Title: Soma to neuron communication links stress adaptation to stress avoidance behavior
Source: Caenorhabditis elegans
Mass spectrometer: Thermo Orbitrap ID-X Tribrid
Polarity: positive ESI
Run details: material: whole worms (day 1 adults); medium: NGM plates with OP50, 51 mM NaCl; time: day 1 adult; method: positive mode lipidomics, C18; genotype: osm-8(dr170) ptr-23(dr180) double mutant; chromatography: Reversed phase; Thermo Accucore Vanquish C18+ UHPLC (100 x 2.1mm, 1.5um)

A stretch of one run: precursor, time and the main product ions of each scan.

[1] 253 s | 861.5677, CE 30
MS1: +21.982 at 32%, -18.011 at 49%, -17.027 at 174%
strong (>30%): 184.073
medium (5-30%): 185.076 679.436
weak (<5%): 125.000 186.078 803.446

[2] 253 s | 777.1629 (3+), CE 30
strong (>30%): 184.073
medium (5-30%): 185.077 777.163
weak (<5%): 166.159 184.170 202.108 285.182 375.764 385.271 476.319 676.774 743.806 758.537 759.531 868.564 1012.607 1073.684 1151.749

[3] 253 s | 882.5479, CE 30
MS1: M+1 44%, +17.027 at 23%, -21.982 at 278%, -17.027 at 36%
strong (>30%): 184.073
medium (5-30%): 699.464 823.474
weak (<5%): 146.982 185.077 653.409 882.549

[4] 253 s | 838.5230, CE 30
strong (>30%): 184.073
weak (<5%): 185.076 655.445 838.529

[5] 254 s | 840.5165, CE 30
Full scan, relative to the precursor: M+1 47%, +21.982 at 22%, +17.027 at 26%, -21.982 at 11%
strong (>30%): 184.073
weak (<5%): 125.000 185.076 840.525

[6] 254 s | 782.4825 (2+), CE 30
strong (>30%): 184.073 216.123 782.483
medium (5-30%): 166.159 202.107 284.683 285.182 298.201 391.744 485.287 499.300 533.332 574.372 674.921 675.424 982.583 1265.761 1266.761

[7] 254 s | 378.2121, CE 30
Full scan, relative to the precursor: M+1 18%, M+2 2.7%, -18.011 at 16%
strong (>30%): 53.013 57.033 85.066 97.065 99.044 100.986 123.080 184.073

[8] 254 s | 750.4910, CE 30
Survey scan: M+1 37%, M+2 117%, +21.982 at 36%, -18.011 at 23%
strong (>30%): 184.073
medium (5-30%): 184.052
weak (<5%): 84.080 123.117 166.160 184.170 260.236 567.409 639.944 672.418 731.471 731.956

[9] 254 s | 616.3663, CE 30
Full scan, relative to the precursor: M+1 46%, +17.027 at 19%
strong (>30%): 119.086
medium (5-30%): 480.775 494.428 544.168

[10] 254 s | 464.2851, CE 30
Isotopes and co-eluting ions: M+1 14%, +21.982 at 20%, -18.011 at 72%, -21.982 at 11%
strong (>30%): 53.083 88.112 120.871 300.250 430.669

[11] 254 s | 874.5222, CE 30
strong (>30%): 184.073
medium (5-30%): 185.076 691.453
weak (<5%): 125.000

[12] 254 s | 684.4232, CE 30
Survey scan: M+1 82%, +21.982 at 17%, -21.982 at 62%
strong (>30%): 184.073 339.290 543.407
medium (5-30%): 100.865 129.054 130.895 141.091 145.102 303.711 589.229

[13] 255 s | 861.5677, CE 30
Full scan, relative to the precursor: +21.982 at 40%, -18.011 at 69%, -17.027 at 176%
strong (>30%): 184.073
medium (5-30%): 185.077
weak (<5%): 125.000 186.078 678.473 679.444 773.479 861.571

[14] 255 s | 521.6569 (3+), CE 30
strong (>30%): 202.107 216.123 391.743
medium (5-30%): 159.065 184.133 217.127 284.186 284.682 285.185 392.244 450.288 450.620 485.286 521.657 633.388 633.885 699.401 700.409

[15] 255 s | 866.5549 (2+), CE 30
strong (>30%): 184.073 184.169 216.123 866.556
medium (5-30%): 166.159 202.107 285.181 298.201 385.269 499.301 617.906 658.944 715.961 759.496 759.997 1151.730 1434.910 1435.911

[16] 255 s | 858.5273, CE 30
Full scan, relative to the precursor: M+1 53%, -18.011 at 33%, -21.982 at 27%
strong (>30%): 184.073
weak (<5%): 125.000 185.076

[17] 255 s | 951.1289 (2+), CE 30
strong (>30%): 184.169 951.128
medium (5-30%): 166.159 202.107 285.181 385.270 658.943 659.449 759.494 759.994 800.533 801.039 901.083 952.632 1434.907 1435.918 1718.103 1719.087

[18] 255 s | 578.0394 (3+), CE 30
strong (>30%): 202.107 216.123 284.683 334.728 506.666 578.040
medium (5-30%): 184.169 284.185 285.183 391.744 426.272 476.317 485.287 507.001 507.337 585.375 717.960 868.550

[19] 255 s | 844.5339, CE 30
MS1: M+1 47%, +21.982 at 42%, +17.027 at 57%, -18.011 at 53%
strong (>30%): 184.073
weak (<5%): 125.000 185.076

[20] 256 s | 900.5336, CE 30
strong (>30%): 184.073
weak (<5%): 104.107 124.999 166.160 185.077 717.467 841.465 864.568

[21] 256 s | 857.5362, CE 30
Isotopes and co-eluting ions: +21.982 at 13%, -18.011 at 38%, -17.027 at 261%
strong (>30%): 184.073
medium (5-30%): 185.076
weak (<5%): 124.999

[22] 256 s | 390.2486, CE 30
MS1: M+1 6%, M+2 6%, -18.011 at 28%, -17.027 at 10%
strong (>30%): 73.162 74.848 88.112 149.024 184.073 282.651

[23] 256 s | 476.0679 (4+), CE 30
strong (>30%): 202.107 334.728 363.170 451.463 476.070 576.370 585.380 598.394 1297.102

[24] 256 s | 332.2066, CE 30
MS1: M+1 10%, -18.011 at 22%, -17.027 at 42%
strong (>30%): 52.022 70.878 88.112 169.086 332.209

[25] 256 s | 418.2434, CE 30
strong (>30%): 60.941 74.096 88.112 123.080 173.999 296.106

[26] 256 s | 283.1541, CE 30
strong (>30%): 65.066 123.081 181.099 277.199

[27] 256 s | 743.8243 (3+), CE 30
strong (>30%): 184.073 743.826
medium (5-30%): 184.170 185.077 202.108 284.185 376.211 376.271 401.103 476.816 498.840 614.303 643.102 868.553 1023.154 1024.183
weak (<5%): 282.857

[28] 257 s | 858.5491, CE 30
strong (>30%): 184.073
weak (<5%): 124.999 185.077

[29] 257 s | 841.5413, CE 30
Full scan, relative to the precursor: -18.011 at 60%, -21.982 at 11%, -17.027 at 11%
strong (>30%): 184.073
medium (5-30%): 185.077
weak (<5%): 124.999 841.538

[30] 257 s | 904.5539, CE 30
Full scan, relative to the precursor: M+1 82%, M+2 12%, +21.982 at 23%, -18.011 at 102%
strong (>30%): 184.073
weak (<5%): 185.077 721.472

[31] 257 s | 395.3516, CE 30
strong (>30%): 69.070 83.085 95.086 97.101 109.101 111.116 137.132 149.131 184.075 193.114

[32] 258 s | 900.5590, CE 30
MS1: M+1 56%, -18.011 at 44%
strong (>30%): 184.073
medium (5-30%): 185.077
weak (<5%): 184.052 196.923 717.483

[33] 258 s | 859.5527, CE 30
strong (>30%): 184.073
medium (5-30%): 185.076
weak (<5%): 125.000

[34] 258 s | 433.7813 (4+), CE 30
strong (>30%): 150.224 155.900 300.200 380.781 400.861 425.021 430.718 482.097 566.137 567.676 600.830 610.559 800.936 889.097 1147.202 1200.239 1222.711 1409.533

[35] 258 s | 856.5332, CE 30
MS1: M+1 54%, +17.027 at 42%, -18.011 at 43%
strong (>30%): 184.073
weak (<5%): 185.076

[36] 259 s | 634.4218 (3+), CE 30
strong (>30%): 184.073 634.422
medium (5-30%): 184.169 202.108 284.186 285.183 325.722 334.728 375.768 476.314 476.819 485.283 493.390 506.655 534.363 601.393 868.555 1160.777

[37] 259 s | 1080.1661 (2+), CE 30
strong (>30%): 184.170 216.123 285.180 1080.177
medium (5-30%): 166.159 202.107 284.184 298.200 385.268 499.302 831.507 832.018 888.527 929.573 930.068 973.109 1030.617 1863.126

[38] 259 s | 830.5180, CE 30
strong (>30%): 184.073
weak (<5%): 185.077

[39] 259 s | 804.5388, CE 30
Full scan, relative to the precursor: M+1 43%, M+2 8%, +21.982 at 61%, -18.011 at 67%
strong (>30%): 184.073
weak (<5%): 86.096 185.077 804.531

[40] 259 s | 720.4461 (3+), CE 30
strong (>30%): 184.073 720.444
medium (5-30%): 166.159 184.170 185.077 202.107 216.123 284.187 284.684 285.180 334.729 375.765 406.749 476.320 485.285 605.355 649.408 649.743

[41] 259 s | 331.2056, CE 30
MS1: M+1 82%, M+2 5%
strong (>30%): 331.206
medium (5-30%): 62.898 81.019 109.101 109.920 119.086 197.132 298.171 313.193

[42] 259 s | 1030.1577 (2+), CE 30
strong (>30%): 216.123 1030.162
medium (5-30%): 166.159 176.862 184.170 202.108 285.181 298.202 367.258 385.272 823.050 880.054 923.097 1031.672 1592.966 1762.124 1763.150 1877.148

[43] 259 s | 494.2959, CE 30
strong (>30%): 121.102 126.864 155.105 197.049 353.307 459.810

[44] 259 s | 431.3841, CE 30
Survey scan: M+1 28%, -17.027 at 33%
strong (>30%): 59.060 82.983 88.112 108.857 145.871 310.975 312.298

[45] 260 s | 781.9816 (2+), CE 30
strong (>30%): 184.073 202.107 216.123 298.201 674.922 781.982
medium (5-30%): 166.159 284.683 285.182 325.722 391.743 485.286 499.302 533.332 574.372 675.423 982.583 1265.762

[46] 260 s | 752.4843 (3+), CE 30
strong (>30%): 184.073 216.123 752.483
medium (5-30%): 166.158 202.107 284.184 285.182 298.202 312.715 325.723 341.245 423.320 485.285 533.332 680.781 681.110 824.521 982.576

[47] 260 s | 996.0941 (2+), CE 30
strong (>30%): 216.123 298.201 996.096
medium (5-30%): 166.158 202.107 217.126 284.186 285.182 485.285 499.300 788.483 888.530 889.035 889.538 1410.799 1692.994 1693.991 1694.974

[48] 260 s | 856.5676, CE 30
strong (>30%): 184.073
weak (<5%): 185.076 856.557

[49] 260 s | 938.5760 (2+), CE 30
strong (>30%): 166.159 184.073 202.108 216.123 246.134 285.183 938.574
medium (5-30%): 284.186 298.204 328.211 367.264 392.250 467.311 499.305 513.048 716.464 731.473 832.528

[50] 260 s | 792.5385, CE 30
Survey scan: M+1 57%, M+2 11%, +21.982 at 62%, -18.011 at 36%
strong (>30%): 184.073
weak (<5%): 86.096 185.077

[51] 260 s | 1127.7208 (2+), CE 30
strong (>30%): 166.159 202.107 216.123 298.201 423.322 1127.733
medium (5-30%): 284.185 285.182 312.715 341.242 367.258 499.300 581.380 624.422 706.498 768.461 782.474 1958.223

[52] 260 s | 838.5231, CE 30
strong (>30%): 184.073
medium (5-30%): 655.438
weak (<5%): 125.000 185.076 838.532

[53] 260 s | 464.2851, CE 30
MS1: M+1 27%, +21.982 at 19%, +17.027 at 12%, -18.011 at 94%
strong (>30%): 63.018 115.075 116.911 119.731 128.730 144.602 193.565 289.481

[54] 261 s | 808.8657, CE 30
strong (>30%): 184.073
medium (5-30%): 123.116 166.159 184.170 185.078 202.107 284.186 285.182 312.716 325.723 367.261 476.317 485.286 517.357 625.445 808.868
weak (<5%): 140.143 385.272

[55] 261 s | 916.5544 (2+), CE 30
strong (>30%): 184.073
medium (5-30%): 916.554
weak (<5%): 185.077 228.305 285.179 476.316 615.409 618.413 629.412 634.414 1183.017

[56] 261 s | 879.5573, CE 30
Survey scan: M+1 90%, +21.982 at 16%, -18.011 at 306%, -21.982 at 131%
strong (>30%): 184.073
medium (5-30%): 185.077 879.547
weak (<5%): 146.982 358.175 696.482

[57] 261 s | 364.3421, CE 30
strong (>30%): 89.060 99.044 121.030 123.081 151.097 184.074 198.914

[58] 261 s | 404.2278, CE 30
strong (>30%): 88.112 116.036 123.118 172.180 293.026

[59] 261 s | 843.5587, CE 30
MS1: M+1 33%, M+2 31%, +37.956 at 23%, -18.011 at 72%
strong (>30%): 184.073
medium (5-30%): 185.077
weak (<5%): 125.000 843.560

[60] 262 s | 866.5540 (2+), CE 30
strong (>30%): 184.073
medium (5-30%): 683.470 866.552
weak (<5%): 216.124 759.497 807.470
